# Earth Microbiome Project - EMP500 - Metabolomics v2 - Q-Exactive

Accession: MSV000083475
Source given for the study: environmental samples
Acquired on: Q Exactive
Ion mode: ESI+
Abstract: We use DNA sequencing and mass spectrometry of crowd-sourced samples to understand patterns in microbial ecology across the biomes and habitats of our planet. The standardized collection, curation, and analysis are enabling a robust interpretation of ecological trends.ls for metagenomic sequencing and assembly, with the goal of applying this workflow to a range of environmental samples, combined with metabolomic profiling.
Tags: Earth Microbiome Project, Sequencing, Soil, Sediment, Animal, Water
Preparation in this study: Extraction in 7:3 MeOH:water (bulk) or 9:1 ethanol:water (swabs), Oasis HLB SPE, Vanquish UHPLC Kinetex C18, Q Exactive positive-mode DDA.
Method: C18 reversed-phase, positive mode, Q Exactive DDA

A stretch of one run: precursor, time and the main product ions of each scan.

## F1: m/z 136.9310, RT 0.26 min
mz = 56.965; y = 38
mz = 94.040; y = 20
mz = 94.065; y = 38
mz = 95.060; y = 31
mz = 96.063; y = 12
mz = 109.076; y = 14
mz = 110.035; y = 18
mz = 110.060; y = 17
mz = 118.920; y = 29
mz = 119.036; y = 23
mz = 132.020; y = 11
mz = 136.931; y = 100

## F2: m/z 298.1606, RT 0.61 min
mz = 68.941; y = 5
mz = 70.065; y = 18
mz = 91.044; y = 6
mz = 95.013; y = 7
mz = 113.042; y = 6
mz = 131.019; y = 5
mz = 165.074; y = 8
mz = 166.073; y = 16
mz = 167.090; y = 9
mz = 210.076; y = 11
mz = 210.095; y = 10
mz = 211.079; y = 21
mz = 242.164; y = 7
mz = 275.050; y = 7
mz = 298.159; y = 100

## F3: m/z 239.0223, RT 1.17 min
mz = 89.060; y = 11
mz = 221.012; y = 23
mz = 236.202; y = 8
mz = 239.023; y = 100

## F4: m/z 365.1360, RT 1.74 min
mz = 92.023; y = 6
mz = 163.039; y = 12
mz = 365.137; y = 100

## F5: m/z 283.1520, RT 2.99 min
mz = 70.065; y = 100
mz = 112.087; y = 62

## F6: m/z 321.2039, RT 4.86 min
mz = 71.086; y = 4
mz = 81.070; y = 8
mz = 93.070; y = 7
mz = 95.049; y = 6
mz = 95.085; y = 9
mz = 107.085; y = 7
mz = 109.065; y = 4
mz = 109.101; y = 5
mz = 111.081; y = 4
mz = 119.086; y = 6
mz = 121.101; y = 4
mz = 133.101; y = 6
mz = 145.101; y = 4
mz = 147.117; y = 5
mz = 182.129; y = 5
mz = 183.132; y = 10
mz = 211.095; y = 5
mz = 321.204; y = 100

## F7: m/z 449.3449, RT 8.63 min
mz = 63.056; y = 17
mz = 72.918; y = 19
mz = 95.085; y = 65
mz = 187.148; y = 100

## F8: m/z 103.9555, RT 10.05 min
mz = 60.081; y = 9
mz = 62.929; y = 100
mz = 91.870; y = 6

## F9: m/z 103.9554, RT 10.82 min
mz = 62.929; y = 100
mz = 99.951; y = 2
mz = 101.892; y = 2

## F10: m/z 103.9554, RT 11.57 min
mz = 60.081; y = 3
mz = 62.929; y = 100

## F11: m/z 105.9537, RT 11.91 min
mz = 60.987; y = 7
mz = 64.928; y = 76
mz = 78.997; y = 16
mz = 97.008; y = 100
mz = 99.003; y = 10

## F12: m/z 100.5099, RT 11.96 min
mz = 57.935; y = 34
mz = 58.943; y = 11
mz = 59.061; y = 7
mz = 59.931; y = 100
mz = 72.937; y = 19
mz = 75.946; y = 16
mz = 89.002; y = 28
mz = 90.948; y = 11
mz = 93.956; y = 14
mz = 98.007; y = 12
mz = 98.961; y = 3

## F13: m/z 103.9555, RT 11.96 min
mz = 58.066; y = 2
mz = 60.987; y = 5
mz = 61.928; y = 3
mz = 62.929; y = 100
mz = 78.997; y = 12
mz = 97.008; y = 75
mz = 99.003; y = 6

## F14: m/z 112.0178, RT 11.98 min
mz = 70.942; y = 100
mz = 71.940; y = 6
mz = 88.004; y = 5
mz = 88.952; y = 57
mz = 89.002; y = 44
mz = 97.010; y = 2
mz = 98.007; y = 22
mz = 106.963; y = 14

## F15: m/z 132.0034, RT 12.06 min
mz = 62.929; y = 40
mz = 72.937; y = 100
mz = 73.029; y = 5
mz = 88.004; y = 34
mz = 89.002; y = 14
mz = 90.903; y = 30
mz = 90.948; y = 62
mz = 97.009; y = 19
mz = 98.007; y = 8
mz = 99.003; y = 26
mz = 100.024; y = 3
mz = 103.955; y = 3
mz = 108.914; y = 4
mz = 108.958; y = 16
mz = 113.964; y = 63
mz = 115.964; y = 6
mz = 121.966; y = 34
mz = 122.019; y = 51

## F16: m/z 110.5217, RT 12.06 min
mz = 72.937; y = 5
mz = 77.999; y = 16
mz = 87.004; y = 100
mz = 88.004; y = 11
mz = 90.948; y = 5
mz = 96.009; y = 7
mz = 97.009; y = 4
mz = 108.958; y = 2

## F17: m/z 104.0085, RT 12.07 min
mz = 58.066; y = 2
mz = 60.987; y = 5
mz = 62.929; y = 52
mz = 78.997; y = 15
mz = 97.008; y = 100
mz = 99.003; y = 7

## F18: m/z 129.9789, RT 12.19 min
mz = 70.942; y = 10
mz = 71.930; y = 5
mz = 72.937; y = 3
mz = 77.999; y = 10
mz = 86.006; y = 4
mz = 87.004; y = 100
mz = 88.952; y = 16
mz = 89.940; y = 3
mz = 96.009; y = 14
mz = 97.008; y = 17
mz = 106.963; y = 3
mz = 107.950; y = 8
mz = 111.968; y = 7
mz = 113.964; y = 28
mz = 120.023; y = 4
mz = 125.961; y = 9
mz = 129.979; y = 5

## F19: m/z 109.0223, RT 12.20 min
mz = 51.940; y = 3
mz = 67.935; y = 100
mz = 68.935; y = 3
mz = 68.943; y = 5
mz = 72.937; y = 7
mz = 77.999; y = 3
mz = 85.945; y = 5
mz = 86.006; y = 17
mz = 87.004; y = 27
mz = 90.948; y = 5
mz = 96.009; y = 3
mz = 103.956; y = 3

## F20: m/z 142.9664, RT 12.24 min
mz = 72.937; y = 13
mz = 73.938; y = 7
mz = 79.018; y = 24
mz = 83.930; y = 9
mz = 84.960; y = 12
mz = 88.023; y = 9
mz = 90.948; y = 12
mz = 97.008; y = 35
mz = 102.013; y = 8
mz = 113.964; y = 8
mz = 114.966; y = 23
mz = 115.964; y = 6
mz = 118.967; y = 15
mz = 119.951; y = 11
mz = 120.024; y = 100
mz = 120.965; y = 7
mz = 132.976; y = 16
mz = 142.967; y = 50
